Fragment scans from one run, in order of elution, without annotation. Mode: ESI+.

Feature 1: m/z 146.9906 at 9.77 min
- (123.9655 : 1.00)
- (122.9647 : 0.10)
- (105.9499 : 0.14)
- (104.0474 : 0.28)

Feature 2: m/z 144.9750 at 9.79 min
- (144.9789 : 0.61)
- (131.9644 : 0.19)
- (122.0224 : 0.08)
- (121.9664 : 1.00)
- (104.0480 : 0.28)
- (103.9560 : 0.12)

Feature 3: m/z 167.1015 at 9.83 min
- (155.8303 : 0.10)
- (151.0142 : 0.26)
- (124.0885 : 1.00)

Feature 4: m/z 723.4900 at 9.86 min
- (686.4323 : 0.21)
- (685.4375 : 1.00)
- (664.4537 : 0.14)
- (663.4524 : 0.37)
- (607.3937 : 0.20)
- (551.3262 : 0.20)
- (496.2643 : 0.08)
- (495.2747 : 0.11)
- (439.1978 : 0.15)
- (327.0772 : 0.07)

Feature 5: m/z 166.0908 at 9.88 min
- (124.0871 : 1.00)
- (81.0406 : 0.34)

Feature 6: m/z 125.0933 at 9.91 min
- (125.0864 : 0.18)
- (125.0257 : 0.04)
- (124.0869 : 1.00)

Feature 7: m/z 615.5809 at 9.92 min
- (557.0406 : 0.79)
- (547.0233 : 1.00)
- (386.1873 : 0.89)
- (280.9883 : 0.96)
- (277.9137 : 0.91)
- (267.1183 : 0.71)
- (235.0857 : 0.71)
- (233.1740 : 0.80)
- (168.0336 : 0.95)
- (99.9899 : 0.89)

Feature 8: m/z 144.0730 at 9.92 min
- (144.0768 : 0.09)
- (131.9656 : 0.24)
- (121.9646 : 1.00)
- (104.0460 : 0.18)
- (103.9582 : 0.24)
- (101.0667 : 0.44)

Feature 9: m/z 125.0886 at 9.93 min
- (125.0861 : 1.00)
- (107.0568 : 0.13)

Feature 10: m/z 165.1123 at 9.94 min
- (165.1161 : 1.00)
- (125.0712 : 0.11)
- (124.0878 : 0.19)

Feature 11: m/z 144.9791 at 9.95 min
- (144.9821 : 1.00)
- (131.9621 : 0.06)
- (123.9704 : 0.06)
- (121.9654 : 0.68)
- (104.0482 : 0.13)
- (85.0402 : 0.04)

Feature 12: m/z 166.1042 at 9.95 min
- (164.1194 : 0.33)
- (148.0802 : 0.16)
- (125.0833 : 0.45)
- (125.0647 : 0.52)
- (124.0872 : 1.00)
- (85.0434 : 0.77)
- (80.9445 : 0.27)

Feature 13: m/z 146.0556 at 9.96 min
- (146.0584 : 0.24)
- (133.9641 : 0.08)
- (131.9576 : 0.16)
- (123.9657 : 0.59)
- (121.9644 : 1.00)
- (104.0461 : 0.15)
- (103.9582 : 0.16)

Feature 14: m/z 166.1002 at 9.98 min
- (124.0875 : 1.00)

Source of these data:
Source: Homo sapiens
Acquired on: maXis
Preparation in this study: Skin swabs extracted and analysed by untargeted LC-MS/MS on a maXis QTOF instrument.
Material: skin swab
Clinical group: healthy
Dataset: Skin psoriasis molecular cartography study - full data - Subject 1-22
